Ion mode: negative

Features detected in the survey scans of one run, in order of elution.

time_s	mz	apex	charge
950	357.161	3.2e1	-
950	702.503	2.6e1	-
950	255.230	2.3e1	-
950	926.211	1.5e1	-
950	904.685	5.8e1	-
950	355.155	5.7e1	-
950	219.842	4.9e1	-
950	884.663	4.7e1	-
950	905.700	3.0e1	-
950	125.930	2.5e1	-
950	875.663	1.8e1	-
950	606.184	1.8e1	-
951	355.161	4.9e1	-
951	1026.534	4.0e1	-
951	249.152	1.7e1	-
951	381.278	1.8e1	-
951	992.600	1.7e1	-
952	134.863	2.8e1	-
952	628.449	2.5e1	-
952	923.662	2.1e1	-
952	135.893	2.0e1	-
952	527.436	1.8e1	-
952	174.830	1.5e1	-
952	1015.582	1.5e1	-
952	437.340	4.9e1	-
952	687.516	1.8e1	-
952	772.408	1.7e1	-
952	1049.772	1.5e1	-
953	871.656	2.5e1	-
953	249.148	2.2e1	-
953	1050.757	1.5e1	-
953	935.635	1.5e1	-
953	889.681	5.4e1	-
953	885.669	4.3e1	-
953	831.629	4.0e1	-
953	874.672	2.9e1	-
953	113.926	2.9e1	-
953	943.709	2.1e1	-
953	208.827	1.7e1	-
953	141.869	1.2e1	-
954	873.662	3.2e1	-
954	125.927	2.4e1	-
954	325.181	2.3e1	-
954	125.899	1.5e1	-
954	1026.557	3.9e1	-
954	881.644	2.0e1	-
954	151.878	1.2e1	-
955	200.855	5.0e1	-
955	832.607	2.6e1	-
955	208.821	1.6e1	-
955	627.448	3.3e1	-
955	132.867	2.2e1	-
955	496.102	2.1e1	-
955	102.931	1.1e1	-
955	978.552	1.0e1	-
956	555.418	3.2e1	-
956	113.923	2.8e1	-
956	481.325	5.8e1	-
956	904.687	5.7e1	-
956	805.638	1.9e1	-
956	733.495	1.4e1	-
956	125.871	1.3e1	-
957	900.659	2.9e1	-
957	469.328	4.1e1	-
957	168.839	2.4e1	-
957	919.693	2.1e1	-
958	657.532	3.3e1	-
958	932.680	1.3e1	-
958	904.670	5.4e1	-
958	711.520	2.8e1	-
958	900.687	2.6e1	-
958	466.347	2.4e1	-
958	569.367	1.8e1	-
958	556.425	1.4e1	-
959	885.663	5.6e1	-
959	164.835	5.1e1	-
959	499.363	3.1e1	-
959	1007.719	2.1e1	-
959	396.286	3.0e1	-
959	1013.559	2.8e1	-
959	832.625	2.7e1	-
959	234.820	2.6e1	-
959	407.257	2.5e1	-
960	200.858	5.0e1	-
960	113.926	3.2e1	-
960	1049.759	2.9e1	-
960	168.836	2.4e1	-
960	990.568	2.1e1	-
960	574.423	2.1e1	-
960	687.539	1.8e1	-
960	123.906	1.8e1	-
960	293.180	3.3e1	-
960	780.373	2.6e1	-
960	918.681	1.8e1	-
960	125.873	1.7e1	-
961	221.836	4.4e1	-
961	794.394	1.7e1	-
961	677.539	1.3e1	-
961	494.111	4.7e1	-
961	199.853	4.4e1	-
961	671.488	2.0e1	-
961	155.864	1.5e1	-
962	101.933	3.1e1	-
962	527.439	2.3e1	-
962	924.673	2.3e1	-
962	697.494	5.5e1	-
962	670.517	3.7e1	-
962	930.689	3.5e1	-
962	925.235	2.2e1	-
962	941.680	1.9e1	-
963	884.661	4.9e1	-
963	1028.549	4.1e1	-
963	775.652	1.3e1	-
964	1029.539	3.3e1	-
964	882.641	2.2e1	-
964	216.848	1.9e1	-
964	492.106	4.5e1	-
964	899.678	3.8e1	-
964	944.690	2.3e1	-
964	123.902	2.2e1	-
964	243.790	1.7e1	-
964	151.874	1.2e1	-
964	806.395	1.1e1	-
965	904.679	5.8e1	-
965	135.893	2.0e1	-
965	339.194	1.7e1	-
966	234.819	2.8e1	-
966	701.523	2.6e1	-
966	832.628	2.6e1	-
966	201.851	2.4e1	-
966	495.107	1.4e1	-
966	166.841	1.1e1	-
966	701.499	2.5e1	-
966	847.618	2.4e1	-
966	170.833	2.3e1	-
966	321.219	2.0e1	-
966	742.495	1.4e1	-
966	784.388	1.4e1	-
967	817.605	2.7e1	-
967	932.650	2.3e1	-
967	725.530	1.7e1	-
967	136.893	5.8e1	-
967	917.696	5.6e1	-
967	1027.545	3.9e1	-
967	125.870	2.0e1	-
968	153.869	3.3e1	-
968	806.356	2.2e1	-
968	992.564	2.2e1	-
968	493.104	2.1e1	-
968	496.096	1.9e1	-
969	699.512	5.0e1	-
969	943.690	2.3e1	-
969	847.361	2.2e1	-
969	141.867	2.0e1	-
970	200.856	5.4e1	-
970	812.378	3.1e1	-
970	543.428	3.0e1	-
970	919.671	2.0e1	-
970	1055.583	1.6e1	-
970	492.105	3.8e1	-
970	1027.559	3.7e1	-
970	875.667	3.0e1	-
970	774.386	2.8e1	-
970	781.618	1.7e1	-
971	686.512	5.4e1	-
971	406.270	5.2e1	-
971	881.646	4.1e1	1
971	778.423	2.2e1	-
971	608.203	3.0e1	-
971	871.647	2.3e1	-
971	795.577	1.5e1	-
971	438.343	1.3e1	-
972	925.220	2.6e1	-
972	890.685	1.9e1	-
972	739.476	1.9e1	-
972	264.172	1.6e1	-
972	993.696	1.4e1	-
972	846.348	5.2e1	-
972	495.316	4.8e1	-
972	125.872	1.9e1	-
973	772.399	5.1e1	-
973	453.337	4.3e1	-
973	1029.561	3.5e1	-
973	1013.584	2.1e1	-
973	1064.800	1.5e1	-
973	494.097	4.4e1	1
973	783.420	2.6e1	-
973	1015.553	2.4e1	-
973	141.866	2.2e1	-
973	972.474	1.8e1	-
973	926.218	1.7e1	-
973	158.845	1.4e1	-
973	102.932	1.3e1	-
973	241.789	1.2e1	-
974	1028.545	5.6e1	-
974	485.279	5.2e1	-
974	899.668	5.0e1	-
974	844.355	4.6e1	-
974	848.333	2.2e1	-
974	1062.505	2.0e1	-
974	127.871	1.9e1	-
974	752.315	1.5e1	-
974	874.665	4.7e1	-
974	812.359	4.5e1	-
974	933.666	2.6e1	1
974	1043.556	1.3e1	-
975	468.331	3.3e1	-
975	507.367	2.4e1	-
975	1021.759	2.2e1	-
975	277.148	1.3e1	-
975	844.341	4.7e1	-
975	991.575	2.1e1	-
975	775.602	1.8e1	-
975	782.388	1.7e1	-
975	716.507	9.8e0	-
976	325.189	2.7e1	-
977	886.690	3.2e1	-
977	963.628	1.8e1	-
977	717.518	1.6e1	-
977	699.509	4.9e1	-
977	705.490	2.6e1	-
977	178.842	1.2e1	-
978	135.897	1.6e1	-
978	978.566	1.2e1	-
978	739.405	1.2e1	-
978	158.846	1.0e1	-
978	1026.544	4.4e1	-
978	711.517	3.3e1	-
978	700.527	2.8e1	-
978	433.338	1.8e1	-
978	125.875	1.7e1	-
978	172.832	1.3e1	-
979	656.516	2.4e1	-
979	454.337	2.1e1	-
979	977.597	1.9e1	-
979	563.429	1.1e1	-
979	697.503	5.9e1	-
979	991.601	3.6e1	-
979	452.326	3.2e1	-
979	466.344	3.1e1	-
979	924.663	1.9e1	-
980	871.647	3.0e1	-
980	1078.778	2.1e1	-
980	1012.545	2.0e1	-
980	114.932	1.7e1	-
980	523.362	2.9e1	-
980	407.272	2.4e1	-
980	935.675	2.0e1	-
980	794.379	1.5e1	-
980	496.111	1.5e1	-
981	755.510	3.0e1	-
981	919.688	2.2e1	-
981	1013.570	1.9e1	-
981	667.490	2.1e1	-
981	176.840	1.7e1	-
981	848.326	1.7e1	-
981	158.851	1.2e1	-
982	881.644	5.7e1	-
982	437.344	4.0e1	-
982	831.619	3.7e1	-
982	496.099	2.2e1	-
982	325.183	2.1e1	-
982	740.345	1.8e1	-
982	1006.707	4.2e1	-
982	911.693	2.8e1	-
982	713.181	2.4e1	-
982	483.325	2.3e1	-
982	815.573	1.7e1	-
982	127.874	1.3e1	-
983	681.520	5.4e1	-
983	698.500	4.0e1	-
983	1021.731	2.9e1	-
983	483.337	2.7e1	-
983	869.628	1.2e1	-
983	482.328	3.7e1	-
983	144.923	3.5e1	-
983	686.510	3.1e1	-
983	671.524	2.1e1	-
984	945.686	3.2e1	-
984	199.849	2.9e1	-
984	843.602	1.8e1	-
984	321.219	1.8e1	-
984	1023.690	1.6e1	-
984	1001.575	1.4e1	-
984	153.868	2.8e1	-
984	905.662	2.8e1	-
984	877.638	1.7e1	-
984	806.604	1.6e1	-
985	833.636	2.0e1	-
985	293.173	2.0e1	-
985	933.657	3.1e1	-
985	1079.760	2.3e1	-
985	755.481	2.0e1	-
985	225.798	1.8e1	-
986	485.289	5.6e1	-
986	847.615	3.4e1	-
986	686.522	3.4e1	-
986	1063.770	2.6e1	-
986	1040.561	2.5e1	-
986	493.355	2.5e1	-
986	125.899	1.8e1	-
986	992.553	1.6e1	-
986	955.692	1.6e1	-
986	714.179	1.5e1	-
987	101.932	3.4e1	-
987	178.839	2.0e1	-
987	527.448	2.0e1	-
987	794.385	1.2e1	-
987	809.375	3.3e1	-
987	671.510	3.2e1	-
987	1009.712	2.0e1	-
988	492.106	3.4e1	-
988	1050.767	3.3e1	-
988	773.585	2.2e1	-
988	249.147	2.0e1	-
988	452.340	5.8e1	-
988	698.522	3.4e1	-
988	925.218	2.3e1	-
988	832.617	1.9e1	-
988	480.322	1.7e1	-
988	922.437	1.6e1	-
989	699.513	4.8e1	-
989	913.675	3.3e1	-
989	1064.776	2.8e1	-
989	677.501	1.0e1	-
989	164.836	5.8e1	-
989	141.870	1.7e1	-
990	1005.710	5.0e1	-
990	1006.734	4.2e1	-
990	123.902	3.0e1	-
990	1012.548	2.3e1	-
990	585.397	2.3e1	-
990	819.559	1.7e1	-
990	614.469	5.6e1	-
990	1078.774	3.6e1	-
990	453.324	3.5e1	-
990	1027.578	3.3e1	-
990	923.676	2.6e1	-
990	939.694	2.1e1	-
990	794.623	1.8e1	-
990	1093.752	1.5e1	-
991	134.865	4.9e1	-
991	727.491	4.0e1	-
991	349.239	2.9e1	-
991	907.663	1.4e1	-
992	1077.763	4.9e1	-
992	437.339	4.1e1	-
992	549.461	3.0e1	-
992	781.620	2.5e1	-
992	125.900	2.3e1	-
992	123.903	2.1e1	-
992	1026.564	3.3e1	-
992	120.995	2.2e1	-
992	863.628	1.7e1	-
992	264.175	1.3e1	-
992	433.352	1.3e1	-
993	932.671	3.1e1	-
993	1029.556	2.1e1	-
993	809.382	2.1e1	-
993	681.519	4.4e1	-
993	891.650	2.2e1	-
993	946.694	2.1e1	-
994	817.608	4.2e1	-
994	700.492	2.3e1	-
994	951.668	2.0e1	-
994	925.232	2.5e1	-
995	576.182	4.1e1	-
995	612.164	3.0e1	-
995	994.722	2.8e1	-
995	793.607	2.5e1	-
995	819.606	2.5e1	-
995	698.495	5.2e1	-
995	101.931	3.2e1	-
995	723.574	2.0e1	-
995	765.602	1.6e1	-
996	1021.721	3.8e1	-
996	686.497	3.5e1	-
996	293.178	2.4e1	-
996	265.155	2.3e1	-
996	592.216	2.0e1	-
996	619.428	1.4e1	-
996	1078.763	4.5e1	-
996	935.671	3.2e1	-
996	1106.791	2.4e1	-
996	1135.843	2.4e1	-
996	449.339	2.0e1	-
997	681.507	4.0e1	-
997	932.690	3.3e1	-
997	991.635	2.7e1	-
997	349.238	2.5e1	-
997	496.323	5.4e1	-
997	805.609	3.8e1	-
997	816.603	3.4e1	-
998	164.834	4.5e1	-
998	1063.761	4.2e1	-
998	843.612	3.5e1	-
998	957.724	3.2e1	-
998	395.266	2.9e1	-
998	763.590	2.7e1	-
998	264.164	2.1e1	-
